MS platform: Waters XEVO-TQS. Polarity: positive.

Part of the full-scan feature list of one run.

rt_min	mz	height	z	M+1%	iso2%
6.93	594.257	6.6e6	-	-	-
6.95	592.913	1.6e7	-	-	-
6.95	337.127	1.5e7	-	-	-
6.95	593.297	1.4e7	-	-	-
6.95	593.489	1.3e7	-	-	-
6.95	593.233	1.3e7	-	-	-
6.95	593.425	1.3e7	-	-	-
6.95	169.228	8.7e6	-	-	-
6.95	593.745	7.2e6	-	-	-
6.95	593.809	7.1e6	-	-	-
6.95	109.350	6.5e6	-	-	-
6.95	594.065	6.1e6	-	-	-
6.95	68.810	5.9e6	-	-	-
6.97	556.484	1.9e7	-	-	-
6.97	556.676	1.5e7	-	-	-
6.97	593.105	1.5e7	-	-	-
6.97	593.041	1.4e7	-	-	-
6.97	593.169	1.3e7	-	-	-
6.97	592.849	1.1e7	-	-	-
6.97	592.785	1.0e7	-	-	-
6.97	593.617	9.5e6	-	-	-
6.97	593.681	8.1e6	-	-	-
6.97	594.001	6.1e6	-	-	-
6.98	593.361	1.7e7	-	-	-
6.98	556.932	1.1e7	-	-	-
6.98	557.444	8.8e6	-	-	-
6.98	557.508	8.1e6	-	-	-
6.98	168.588	7.2e6	-	-	-
6.98	593.873	6.4e6	-	-	-
6.98	557.636	6.2e6	-	-	-
7.00	59.267	5.2e7	-	-	-
7.00	556.164	1.8e7	-	-	-
7.00	556.356	1.8e7	-	-	-
7.00	556.740	1.4e7	-	-	-
7.00	556.868	1.3e7	-	-	-
7.00	556.996	1.0e7	-	-	-
7.00	557.060	9.9e6	-	-	-
7.00	557.252	9.8e6	-	-	-
7.00	557.124	9.6e6	-	-	-
7.00	169.164	9.2e6	-	-	-
7.00	557.188	8.5e6	-	-	-
7.00	169.356	6.4e6	-	-	-
7.00	535.100	6.3e6	-	-	-
7.02	59.203	6.0e7	-	-	-
7.02	556.612	1.8e7	-	-	-
7.02	556.804	1.1e7	-	-	-
7.02	431.314	7.7e6	-	-	-
7.02	471.331	7.4e6	-	-	-
7.02	431.186	7.4e6	-	-	-
7.02	471.138	7.1e6	-	-	-
7.02	431.058	7.1e6	-	-	-
7.02	471.394	6.2e6	-	-	-
7.03	59.075	6.2e7	-	-	-
7.03	58.947	6.0e7	-	-	-
7.03	556.292	2.2e7	-	-	-
7.03	556.420	2.1e7	-	-	-
7.03	59.395	2.1e7	-	-	-
7.03	555.843	8.6e6	-	-	-
7.03	430.994	7.1e6	-	-	-
7.03	534.267	6.0e6	-	-	-
7.03	470.946	5.9e6	-	-	-
7.05	58.819	5.6e7	-	-	-
7.05	58.627	4.0e7	-	-	-
7.05	98.591	1.7e7	-	-	-
7.05	139.962	7.5e6	-	-	-
7.07	98.847	2.5e7	-	-	-
7.07	98.783	2.3e7	-	-	-
7.07	98.911	2.3e7	-	-	-
7.07	99.103	2.3e7	-	-	-
7.07	98.655	2.0e7	-	-	-
7.07	98.719	2.0e7	-	-	-
7.07	99.231	2.0e7	-	-	-
7.07	99.295	1.5e7	-	-	-
7.07	557.380	1.1e7	-	-	-
7.07	431.250	7.9e6	-	-	-
7.07	431.442	7.2e6	-	-	-
7.07	112.872	6.5e6	-	-	-
7.08	99.039	2.5e7	-	-	-
7.08	99.167	2.5e7	-	-	-
7.08	98.975	2.5e7	-	-	-
7.08	99.359	8.6e6	-	-	-
7.10	98.526	1.5e7	-	-	-
7.10	557.572	1.0e7	-	-	-
7.10	430.866	6.7e6	-	-	-
7.12	98.462	9.5e6	-	-	-
7.12	177.873	8.6e6	-	-	-
7.12	431.122	7.5e6	-	-	-
7.15	557.316	8.2e6	-	-	-
7.15	471.266	7.0e6	-	-	-
7.15	268.420	6.3e6	-	-	-
7.17	555.971	1.5e7	-	-	-
7.19	178.193	7.8e6	-	-	-
7.19	177.937	7.8e6	-	-	-
7.19	111.399	5.9e6	-	-	-
7.20	178.065	9.2e6	-	-	-
7.20	178.129	9.0e6	-	-	-
7.20	118.892	6.2e6	-	-	-
7.22	178.321	7.8e6	-	-	-
7.22	178.386	7.8e6	-	-	-
7.24	166.859	8.5e6	-	-	-
